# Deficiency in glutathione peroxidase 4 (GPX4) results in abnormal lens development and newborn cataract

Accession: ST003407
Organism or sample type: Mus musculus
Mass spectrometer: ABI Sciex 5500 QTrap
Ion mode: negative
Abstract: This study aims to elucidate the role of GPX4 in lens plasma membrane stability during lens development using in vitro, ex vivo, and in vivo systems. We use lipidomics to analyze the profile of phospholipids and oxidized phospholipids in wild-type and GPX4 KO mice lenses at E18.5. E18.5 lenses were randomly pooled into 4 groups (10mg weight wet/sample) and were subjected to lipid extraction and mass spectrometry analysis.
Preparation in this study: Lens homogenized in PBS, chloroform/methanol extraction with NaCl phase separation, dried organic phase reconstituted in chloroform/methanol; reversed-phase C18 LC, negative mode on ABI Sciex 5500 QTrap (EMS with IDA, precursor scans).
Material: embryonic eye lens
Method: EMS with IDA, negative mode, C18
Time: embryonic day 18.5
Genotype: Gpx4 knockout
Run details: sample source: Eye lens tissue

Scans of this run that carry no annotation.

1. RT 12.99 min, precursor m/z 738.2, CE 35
m/z | rel. int.
:-: | :-:
382.4 | 999

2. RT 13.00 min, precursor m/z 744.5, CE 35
m/z | rel. int.
:-: | :-:
498.6 | 88
282.9 | 59
282.5 | 264
281.8 | 309
280.5 | 999

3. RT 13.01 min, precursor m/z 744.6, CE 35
m/z | rel. int.
:-: | :-:
744.2 | 309
535.4 | 25
479.7 | 157
477.8 | 183
308.7 | 25
282.6 | 416
281.7 | 223
280.5 | 999
254.6 | 86

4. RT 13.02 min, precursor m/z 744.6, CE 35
m/z | rel. int.
:-: | :-:
283.7 | 33
283.0 | 74
282.5 | 319
281.4 | 303
280.6 | 999

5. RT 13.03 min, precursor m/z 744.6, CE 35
m/z | rel. int.
:-: | :-:
479.7 | 210
461.7 | 82
454.7 | 69
282.6 | 339
281.9 | 49
280.7 | 999
254.7 | 53

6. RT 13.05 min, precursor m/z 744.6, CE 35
m/z | rel. int.
:-: | :-:
282.6 | 382
281.6 | 65
280.6 | 999

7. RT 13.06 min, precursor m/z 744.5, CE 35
m/z | rel. int.
:-: | :-:
744.2 | 267
505.8 | 116
479.9 | 323
405.5 | 40
309.0 | 30
282.4 | 620
280.6 | 999
254.4 | 282

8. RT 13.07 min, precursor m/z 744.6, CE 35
m/z | rel. int.
:-: | :-:
744.2 | 302
479.7 | 496
308.8 | 155
283.8 | 62
282.7 | 681
281.5 | 62
280.6 | 999
254.6 | 410
140.1 | 23

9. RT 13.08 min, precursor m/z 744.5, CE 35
m/z | rel. int.
:-: | :-:
744.3 | 208
580.5 | 41
479.8 | 119
461.8 | 20
282.6 | 157
281.5 | 85
280.7 | 999
254.6 | 170

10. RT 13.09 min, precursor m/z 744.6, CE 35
m/z | rel. int.
:-: | :-:
282.9 | 235
280.5 | 999
254.7 | 24

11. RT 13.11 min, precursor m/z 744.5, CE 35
m/z | rel. int.
:-: | :-:
282.6 | 268
280.6 | 999
254.4 | 123

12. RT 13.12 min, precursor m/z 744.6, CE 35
m/z | rel. int.
:-: | :-:
505.1 | 25
400.6 | 63
282.5 | 234
281.5 | 38
281.0 | 177
280.5 | 999
254.6 | 329

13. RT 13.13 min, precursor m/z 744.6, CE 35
m/z | rel. int.
:-: | :-:
744.2 | 383
505.8 | 169
479.7 | 389
309.0 | 81
282.6 | 267
281.7 | 58
281.3 | 46
280.6 | 999
254.6 | 64

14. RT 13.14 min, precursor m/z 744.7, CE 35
m/z | rel. int.
:-: | :-:
505.8 | 79
479.8 | 153
282.6 | 267
281.8 | 197
280.7 | 999
254.7 | 648
253.0 | 22

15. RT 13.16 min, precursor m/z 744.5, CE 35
m/z | rel. int.
:-: | :-:
460.3 | 28
392.4 | 35
308.5 | 70
282.7 | 70
281.5 | 63
280.7 | 999
254.9 | 154
254.4 | 189
252.4 | 70

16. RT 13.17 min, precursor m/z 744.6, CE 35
m/z | rel. int.
:-: | :-:
744.3 | 164
505.9 | 36
479.7 | 66
472.6 | 59
461.7 | 49
282.7 | 89
281.7 | 66
280.7 | 999
254.7 | 342

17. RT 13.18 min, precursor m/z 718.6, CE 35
m/z | rel. int.
:-: | :-:
718.9 | 75
479.8 | 145
443.5 | 21
281.6 | 97
255.8 | 27
255.4 | 59
254.6 | 999
226.9 | 59

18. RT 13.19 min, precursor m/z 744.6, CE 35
m/z | rel. int.
:-: | :-:
356.6 | 41
283.1 | 68
282.6 | 54
282.1 | 170
280.5 | 999
254.8 | 163

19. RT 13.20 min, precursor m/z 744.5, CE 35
m/z | rel. int.
:-: | :-:
744.3 | 182
505.8 | 106
479.7 | 254
308.4 | 21
282.6 | 106
280.6 | 999
254.5 | 207

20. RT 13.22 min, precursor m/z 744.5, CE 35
m/z | rel. int.
:-: | :-:
744.3 | 174
506.0 | 46
479.7 | 128
461.5 | 55
400.4 | 27
308.4 | 50
282.6 | 252
281.4 | 110
280.5 | 999
255.4 | 32
254.7 | 463

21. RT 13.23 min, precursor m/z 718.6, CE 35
m/z | rel. int.
:-: | :-:
414.4 | 116
257.6 | 145
255.8 | 78
254.6 | 999

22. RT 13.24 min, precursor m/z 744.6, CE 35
m/z | rel. int.
:-: | :-:
490.5 | 26
489.5 | 34
345.7 | 43
310.7 | 51
282.8 | 34
282.4 | 179
281.5 | 51
280.7 | 999
255.3 | 102
254.6 | 444

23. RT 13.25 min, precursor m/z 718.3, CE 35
m/z | rel. int.
:-: | :-:
718.1 | 117
479.7 | 110
300.9 | 31
254.6 | 999
226.3 | 31

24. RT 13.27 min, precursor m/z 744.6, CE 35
m/z | rel. int.
:-: | :-:
483.5 | 46
452.9 | 46
450.4 | 58
282.7 | 151
281.7 | 70
280.5 | 999
254.9 | 395
254.1 | 35
223.5 | 70

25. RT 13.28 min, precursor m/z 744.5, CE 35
m/z | rel. int.
:-: | :-:
282.3 | 558
280.5 | 999
254.3 | 349

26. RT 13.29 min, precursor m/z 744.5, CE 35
m/z | rel. int.
:-: | :-:
744.2 | 256
479.8 | 238
461.7 | 105
302.5 | 29
282.4 | 169
281.3 | 93
280.6 | 999
255.4 | 46
254.7 | 569

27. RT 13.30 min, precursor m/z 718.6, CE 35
m/z | rel. int.
:-: | :-:
479.7 | 328
451.9 | 28
376.4 | 46
328.2 | 42
281.7 | 56
254.7 | 999
226.6 | 23

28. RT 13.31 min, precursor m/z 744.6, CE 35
m/z | rel. int.
:-: | :-:
500.3 | 55
494.5 | 41
454.2 | 55
282.8 | 438
280.6 | 999
254.6 | 890

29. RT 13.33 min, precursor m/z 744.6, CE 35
m/z | rel. int.
:-: | :-:
461.4 | 100
391.2 | 166
314.6 | 67
282.6 | 266
281.0 | 666
280.5 | 999
254.5 | 466

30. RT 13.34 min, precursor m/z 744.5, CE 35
m/z | rel. int.
:-: | :-:
514.3 | 40
426.3 | 24
282.6 | 214
280.5 | 999
255.7 | 56
254.5 | 856
